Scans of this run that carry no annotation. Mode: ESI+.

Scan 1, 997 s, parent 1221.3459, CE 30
266.9975:367 285.0092:663 355.0713:999 359.0240:615 411.2931:386 655.8158:396 855.8464:368

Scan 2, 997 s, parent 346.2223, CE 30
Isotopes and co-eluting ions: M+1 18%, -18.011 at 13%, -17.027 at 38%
69.1558:999 118.7820:951 127.6575:897 144.2955:977 215.2611:939

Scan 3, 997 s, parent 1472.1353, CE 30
151.0129:219 157.9970:227 164.0079:344 339.2904:999 340.2964:324 392.2920:487 474.9936:239 709.5167:291 752.5625:304 753.5692:246

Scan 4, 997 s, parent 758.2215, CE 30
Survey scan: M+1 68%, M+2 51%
149.0447:569 221.0843:276 225.0425:255 239.0949:274 281.0508:569 299.0615:999 341.0168:349 355.0696:365 359.0284:548 415.0373:387

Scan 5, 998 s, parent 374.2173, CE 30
59.0603:999 88.1120:651 103.6283:613 141.9765:599 192.6791:669 360.5882:561

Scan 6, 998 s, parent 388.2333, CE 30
56.9175:285 88.1120:999 103.8934:250 104.0368:303 112.1129:254 264.0282:336

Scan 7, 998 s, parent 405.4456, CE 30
50.0503:263 57.0698:505 59.0603:630 69.0698:553 71.0855:572 83.0856:588 85.1014:502 97.1012:999 105.1371:271 111.1173:482

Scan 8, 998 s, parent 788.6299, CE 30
184.0732:999 185.0766:113

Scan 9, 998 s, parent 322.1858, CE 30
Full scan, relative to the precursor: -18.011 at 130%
51.8150:940 54.9248:976 83.3742:999 87.3754:909 141.7527:989

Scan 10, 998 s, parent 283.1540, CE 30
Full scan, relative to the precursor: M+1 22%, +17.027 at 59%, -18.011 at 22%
57.3069:863 69.1961:989 74.0648:851 83.0395:998 86.1676:872 96.6614:999

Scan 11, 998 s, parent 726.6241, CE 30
125.9260:820 160.1562:812 537.8367:999 667.8807:807

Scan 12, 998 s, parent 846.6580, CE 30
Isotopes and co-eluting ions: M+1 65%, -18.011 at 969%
100.0530:87 118.1230:121 184.0742:165 262.8882:88 591.5708:999 676.1376:90 796.8333:82

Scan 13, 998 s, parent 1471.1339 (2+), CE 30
251.8141:303 339.2899:999 392.2929:326 531.9941:333 752.5562:494 2806.8894:398

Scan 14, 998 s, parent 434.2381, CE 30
55.2489:543 57.3005:592 65.0263:506 88.1120:999 95.5010:540 287.5590:537

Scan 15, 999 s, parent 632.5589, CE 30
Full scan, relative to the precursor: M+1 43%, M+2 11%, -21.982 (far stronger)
88.1123:58 347.1019:62 474.1773:60 603.1732:58 632.5580:999

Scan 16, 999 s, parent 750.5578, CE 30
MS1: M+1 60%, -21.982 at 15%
88.1119:999 626.5817:59

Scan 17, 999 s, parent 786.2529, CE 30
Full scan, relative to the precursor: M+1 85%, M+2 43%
184.0732:999 631.0085:42 645.5810:538

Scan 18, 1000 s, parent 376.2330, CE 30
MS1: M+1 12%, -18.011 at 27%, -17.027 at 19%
59.0604:445 88.1119:999 97.0653:588 113.0593:398 254.7749:391

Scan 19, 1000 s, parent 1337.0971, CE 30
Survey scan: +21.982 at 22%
139.6206:873 219.2969:931 310.4192:834 942.7347:999 1090.0618:904

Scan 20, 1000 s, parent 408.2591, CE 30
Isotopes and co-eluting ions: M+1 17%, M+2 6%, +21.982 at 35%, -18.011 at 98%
52.2607:884 67.6271:910 195.1226:992 200.9506:971 404.9128:999

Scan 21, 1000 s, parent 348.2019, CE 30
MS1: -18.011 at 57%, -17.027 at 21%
57.1407:581 71.8795:567 87.1288:617 95.2059:539 126.3178:582 155.4184:607 157.3070:608 169.0860:999 195.1105:613 290.6521:671

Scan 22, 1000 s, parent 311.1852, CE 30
62.5611:864 74.2110:770 78.7958:907 90.5487:848 94.1642:805 128.4570:881 276.2537:999

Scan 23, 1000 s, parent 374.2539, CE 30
55.9299:274 59.0605:265 74.0962:256 88.1122:999 259.0148:258 283.8319:287 326.6744:256

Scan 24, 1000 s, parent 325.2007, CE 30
55.7630:874 69.1721:906 78.7391:864 109.0630:999 155.9567:810 284.0139:862

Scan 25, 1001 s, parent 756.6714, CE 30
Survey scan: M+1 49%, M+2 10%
176.8857:399 181.8506:397 339.2883:999 429.2220:365 476.3297:367

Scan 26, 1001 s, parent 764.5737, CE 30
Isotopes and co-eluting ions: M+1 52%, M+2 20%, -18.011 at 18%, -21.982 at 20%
102.1276:999 125.2249:58 180.2562:67 448.8054:51

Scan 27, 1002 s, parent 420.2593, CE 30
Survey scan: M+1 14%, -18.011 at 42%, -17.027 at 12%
55.7819:906 81.3818:942 88.1120:999 89.6402:778 99.0435:866 208.5814:844 409.5590:824

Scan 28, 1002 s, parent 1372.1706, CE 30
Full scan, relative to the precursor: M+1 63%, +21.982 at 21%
188.5691:271 339.2897:999 392.2920:416 769.0967:307

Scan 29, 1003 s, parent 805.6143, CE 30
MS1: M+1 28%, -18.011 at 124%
184.0732:999 338.2276:50 563.1957:45 605.5504:116 606.5522:373

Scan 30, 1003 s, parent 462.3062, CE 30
55.8907:283 63.9197:421 88.1119:999 97.0645:365 102.1279:432

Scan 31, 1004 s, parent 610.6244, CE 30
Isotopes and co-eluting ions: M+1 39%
281.2960:447 282.2790:828 299.3054:903 309.3273:546 310.3109:999 327.3399:685 337.3279:127 385.1280:123 502.4073:139 565.5649:681

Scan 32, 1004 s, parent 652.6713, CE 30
88.1119:999 268.2658:71 309.9264:56 381.3013:113 395.3177:71

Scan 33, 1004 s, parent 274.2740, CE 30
69.2609:124 99.6070:109 131.8018:114 215.9067:107 239.1302:169 240.5629:108 274.2732:999

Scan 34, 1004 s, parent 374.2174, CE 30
53.7468:298 74.0965:429 88.1120:999 88.5769:317 219.8096:361

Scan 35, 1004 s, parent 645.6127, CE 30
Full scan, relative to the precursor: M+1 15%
69.0697:614 81.0701:609 89.0591:451 95.0854:999 97.1012:492 109.1006:760 121.1008:507 123.1172:649 559.9922:522 627.6058:518

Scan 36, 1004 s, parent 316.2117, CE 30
60.6796:830 68.3481:783 75.3792:809 78.5453:753 140.5700:793 229.6516:951 316.2092:999

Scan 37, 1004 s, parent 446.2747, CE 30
88.1117:999 119.0465:203 161.1714:198 303.2548:228

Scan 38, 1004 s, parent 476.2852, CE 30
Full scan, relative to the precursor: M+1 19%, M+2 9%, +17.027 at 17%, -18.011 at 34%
59.0603:791 69.9599:470 88.1119:999 109.0450:436 452.7506:533 467.5659:531

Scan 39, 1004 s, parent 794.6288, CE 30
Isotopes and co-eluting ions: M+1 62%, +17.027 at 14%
132.1381:999 144.8112:360 184.0729:878 262.1468:447 794.6227:451

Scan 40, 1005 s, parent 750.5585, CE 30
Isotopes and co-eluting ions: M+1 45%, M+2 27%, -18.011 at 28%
88.1119:999 626.5828:61

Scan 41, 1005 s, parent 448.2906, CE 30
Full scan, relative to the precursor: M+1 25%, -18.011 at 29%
59.0603:284 88.1121:999 101.0584:154 345.2566:191

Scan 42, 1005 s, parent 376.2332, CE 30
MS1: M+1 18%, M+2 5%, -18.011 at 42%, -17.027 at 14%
54.7819:286 88.1120:999 99.0435:373 100.3004:300 124.6051:310 228.3087:330

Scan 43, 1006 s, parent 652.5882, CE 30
88.1120:999 95.1004:189 168.1054:158 256.8620:187 367.2834:151 381.3035:323 395.3171:242 416.3856:184

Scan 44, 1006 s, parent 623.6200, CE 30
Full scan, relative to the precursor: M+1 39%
109.1013:362 124.8509:308 225.1217:305 325.2744:594 339.2897:707 353.0352:328 589.5206:999

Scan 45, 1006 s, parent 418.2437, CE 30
59.0603:999 88.1118:547 92.9513:509 121.0583:424

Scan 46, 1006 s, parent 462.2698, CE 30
75.9064:381 88.1119:999 100.8511:434 123.0803:470 241.2287:468

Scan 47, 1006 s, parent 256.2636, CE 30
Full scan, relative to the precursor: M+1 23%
97.0380:185 114.0517:168 211.9028:159 256.2623:999

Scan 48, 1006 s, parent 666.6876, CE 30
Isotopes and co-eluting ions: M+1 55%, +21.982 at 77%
102.1276:999 116.8416:527 170.0495:498 193.8948:444

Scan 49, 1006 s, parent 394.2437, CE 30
72.7701:632 75.7961:597 88.1114:815 89.0595:999 102.8934:675 117.1624:518 119.4045:628 154.4245:625 289.4474:635

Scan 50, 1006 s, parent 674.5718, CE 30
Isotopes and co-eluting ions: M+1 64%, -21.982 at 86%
154.9225:744 184.0734:999 218.1518:675 353.3054:897

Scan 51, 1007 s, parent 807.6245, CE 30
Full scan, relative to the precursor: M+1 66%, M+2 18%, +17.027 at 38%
90.4993:253 108.3041:252 184.0737:999 319.1457:249 366.1657:303

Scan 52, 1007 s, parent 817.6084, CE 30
184.0733:999

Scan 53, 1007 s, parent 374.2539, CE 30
67.3868:690 67.7457:770 68.2077:714 68.8410:766 88.1119:999 107.1752:688 117.4595:681

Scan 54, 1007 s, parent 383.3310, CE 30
69.0691:197 96.8046:182 99.0450:176 134.5551:228 383.3314:999

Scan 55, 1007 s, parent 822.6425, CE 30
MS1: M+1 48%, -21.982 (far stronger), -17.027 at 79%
184.0732:325 185.0763:80 186.0783:92 822.6420:999

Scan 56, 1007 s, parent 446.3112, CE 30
83.2151:547 87.6370:444 88.1118:999 108.6490:517 121.7422:488 247.8143:524 333.8082:503

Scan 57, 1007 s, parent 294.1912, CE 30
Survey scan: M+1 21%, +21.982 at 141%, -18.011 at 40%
50.3341:928 51.8949:926 139.0009:999

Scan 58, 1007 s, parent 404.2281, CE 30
67.0065:576 88.1123:999 102.1285:616 323.2218:634

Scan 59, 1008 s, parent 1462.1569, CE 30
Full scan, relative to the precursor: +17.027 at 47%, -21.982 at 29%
184.0733:273 221.8530:72 325.2752:112 339.2903:268 340.2921:74 425.2066:78 591.5700:999 592.5757:106

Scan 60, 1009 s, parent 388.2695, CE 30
59.0606:499 88.1119:999 90.9231:403 119.9296:504

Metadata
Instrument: Thermo Orbitrap ID-X Tribrid
Sample: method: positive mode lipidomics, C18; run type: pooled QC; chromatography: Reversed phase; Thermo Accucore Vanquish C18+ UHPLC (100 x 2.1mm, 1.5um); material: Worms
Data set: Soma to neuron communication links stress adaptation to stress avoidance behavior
